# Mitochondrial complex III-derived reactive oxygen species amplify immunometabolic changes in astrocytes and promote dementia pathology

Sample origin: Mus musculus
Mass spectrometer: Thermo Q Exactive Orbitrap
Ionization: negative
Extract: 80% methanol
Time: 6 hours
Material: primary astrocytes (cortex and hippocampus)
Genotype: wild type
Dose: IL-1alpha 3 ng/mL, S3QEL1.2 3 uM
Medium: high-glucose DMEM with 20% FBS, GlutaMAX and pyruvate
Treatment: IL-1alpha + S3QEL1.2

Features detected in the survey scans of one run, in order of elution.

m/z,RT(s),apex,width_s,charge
538.109,842,1.2e5,14,1
534.802,842,5.8e4,22,-
366.937,842,4.7e4,27,-
401.060,843,1.5e5,12,-
285.073,843,5.3e4,13,-
554.824,843,4.2e4,18,-
434.864,844,1.7e5,25,-
209.030,844,1.6e5,18,-
194.906,846,3.6e5,46,-
208.935,846,1.5e5,17,-
588.075,846,1.3e5,16,1
640.140,846,1.3e5,13,1
165.040,846,9.8e4,17,-
210.932,846,6.5e4,18,-
272.924,846,4.0e4,16,-
238.911,846,3.7e4,20,-
538.997,846,3.6e4,11,-
159.965,846,3.1e4,54,-
574.798,846,3.0e4,13,-
432.857,846,3.0e4,18,-
314.880,847,2.3e5,16,-
336.887,847,1.9e5,25,-
236.903,847,1.8e5,18,-
252.924,847,1.3e5,16,-
298.931,847,9.9e4,25,-
394.846,847,9.7e4,18,-
454.838,847,9.3e4,23,-
242.007,847,7.7e4,13,-
154.928,847,6.7e4,26,-
255.913,847,6.1e4,16,-
96.966,847,6.1e4,16,-
176.944,847,3.8e4,27,-
296.869,847,3.4e4,13,-
178.940,847,3.3e4,20,-
475.060,847,3.1e4,11,-
256.918,847,3.0e4,13,-
534.819,847,2.9e4,22,-
181.947,847,2.9e4,22,-
450.981,848,1.4e5,12,-
356.861,848,8.8e4,22,-
260.976,848,8.0e4,25,-
570.940,848,7.0e4,12,-
276.937,848,6.4e4,32,-
456.847,848,5.1e4,21,-
232.902,848,5.1e4,25,-
194.939,848,3.2e4,13,-
408.891,848,3.2e4,20,-
116.972,848,3.0e4,68,-
198.918,850,2.1e5,32,-
261.073,850,1.2e5,12,-
387.045,850,7.6e4,9,-
256.910,850,4.5e4,17,-
436.840,850,4.5e4,22,-
374.986,850,4.2e4,9,-
328.925,850,3.0e4,14,-
289.068,851,3.5e5,12,1
175.998,851,1.1e5,13,-
271.057,851,9.4e4,11,-
234.914,851,7.5e4,14,-
410.880,851,5.7e4,27,-
195.906,851,5.4e4,26,-
280.910,851,4.7e4,27,-
287.995,851,3.7e4,21,-
352.861,851,3.2e4,23,-
378.887,851,3.1e4,27,-
434.851,852,7.1e4,26,-
175.946,852,4.6e4,24,-
272.883,852,4.0e4,26,-
472.963,852,3.5e4,12,-
476.821,852,3.4e4,22,-
354.838,852,3.2e4,16,-
396.854,852,3.0e4,13,-
205.035,854,2.0e5,13,-
139.040,854,5.1e4,12,-
276.895,854,4.9e4,22,-
166.966,854,4.5e4,18,-
247.057,855,1.7e5,12,-
322.930,855,1.5e5,10,-
457.050,855,9.9e4,8,-
384.885,855,6.5e4,27,-
362.929,855,4.7e4,9,-
228.921,855,3.6e4,10,-
535.084,856,1.6e5,16,2
94.030,856,1.0e5,312,-
186.965,856,7.1e4,12,-
263.958,856,6.3e4,12,-
229.046,856,4.4e4,14,-
387.035,856,4.3e4,8,-
153.019,856,3.8e4,133,-
245.951,856,3.7e4,10,-
482.889,856,3.4e4,6,-
246.949,856,3.2e4,12,-
384.911,858,9.7e4,9,-
156.936,858,5.3e4,12,-
288.950,858,3.6e4,9,-
246.941,859,2.8e5,10,-
286.934,859,1.1e5,9,-
300.950,859,7.9e4,17,-
336.878,859,7.2e4,9,-
188.957,859,6.2e4,13,-
